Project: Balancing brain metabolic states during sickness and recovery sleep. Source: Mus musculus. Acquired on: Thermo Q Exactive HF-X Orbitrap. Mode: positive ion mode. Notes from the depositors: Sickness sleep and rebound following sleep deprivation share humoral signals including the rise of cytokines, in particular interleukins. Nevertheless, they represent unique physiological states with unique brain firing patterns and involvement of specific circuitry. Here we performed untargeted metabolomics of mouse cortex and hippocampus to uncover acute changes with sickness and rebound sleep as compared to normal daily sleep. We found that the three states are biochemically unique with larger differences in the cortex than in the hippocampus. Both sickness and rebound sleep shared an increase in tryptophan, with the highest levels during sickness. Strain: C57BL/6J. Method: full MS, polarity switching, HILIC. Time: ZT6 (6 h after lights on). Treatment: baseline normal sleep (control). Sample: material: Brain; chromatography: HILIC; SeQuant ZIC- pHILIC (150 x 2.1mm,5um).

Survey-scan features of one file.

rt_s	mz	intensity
961	318.8997	8.2e5
961	552.8099	7.4e5
961	296.9179	7.3e5
961	498.8088	5.7e5
961	380.9000	5.1e5
961	538.8017	3.8e5
961	402.8820	3.6e5
961	592.8027	3.2e5
961	647.8368	3.1e5
961	516.8196	2.8e5
961	673.8188	2.8e5
961	530.8283	2.5e5
961	464.8824	2.2e5
961	658.7749	2.1e5
961	636.7928	2.1e5
961	592.8282	2.0e5
961	508.8462	2.0e5
961	637.8000	1.9e5
961	728.7736	1.8e5
961	610.8648	1.8e5
961	715.8102	1.8e5
961	664.8005	1.6e5
961	487.8180	1.6e5
961	166.9749	1.5e5
961	450.8470	1.5e5
961	772.7381	1.5e5
961	585.8369	1.5e5
961	461.8366	1.4e5
961	534.8276	1.3e5
961	602.8004	1.2e5
961	762.7545	1.2e5
962	326.8731	2.9e6
962	105.0423	6.8e5
962	666.7735	5.0e5
962	106.9715	5.0e5
962	644.7915	4.4e5
962	604.7730	3.9e5
962	632.8469	3.3e5
962	212.9357	3.2e5
962	706.7915	3.2e5
962	750.7556	2.3e5
962	419.8450	2.3e5
962	710.7371	2.1e5
962	689.8280	2.0e5
962	763.7734	1.8e5
962	654.8288	1.8e5
962	393.8637	1.8e5
962	669.8189	1.8e5
962	216.0664	1.8e5
962	648.7912	1.7e5
962	614.8106	1.6e5
962	668.8003	1.6e5
962	358.8922	1.6e5
962	574.8456	1.5e5
962	721.7819	1.5e5
962	812.7556	1.4e5
962	794.7197	1.4e5
962	694.8471	1.2e5
962	690.7820	1.2e5
962	821.7737	1.2e5
962	408.8542	1.2e5
962	936.7564	1.2e5
963	370.8628	6.2e5
963	538.8274	5.5e5
963	578.8458	5.1e5
963	424.8637	4.5e5
963	622.8096	4.3e5
963	486.8641	3.2e5
963	718.7366	2.9e5
963	768.7922	2.5e5
963	548.8644	2.5e5
963	128.9507	2.1e5
963	128.9657	2.0e5
963	570.8463	1.9e5
963	726.8008	1.8e5
963	904.7374	1.8e5
963	700.8195	1.7e5
963	926.7195	1.6e5
963	621.8556	1.4e5
963	737.7917	1.4e5
963	800.8114	1.3e5
963	832.7649	1.3e5
963	575.7998	1.2e5
963	742.8102	1.2e5
963	543.8457	1.2e5
964	684.8097	5.8e5
964	600.8277	3.9e5
964	549.8183	1.8e5
964	710.7912	1.8e5
964	642.8185	1.6e5
964	874.7563	1.5e5
964	442.9005	1.5e5
964	886.7006	1.3e5
964	465.8361	1.2e5
964	518.8184	1.2e5
964	502.8091	1.2e5
964	492.8232	1.2e5
965	736.7729	3.8e5
965	652.7910	3.5e5
965	304.8912	2.1e5
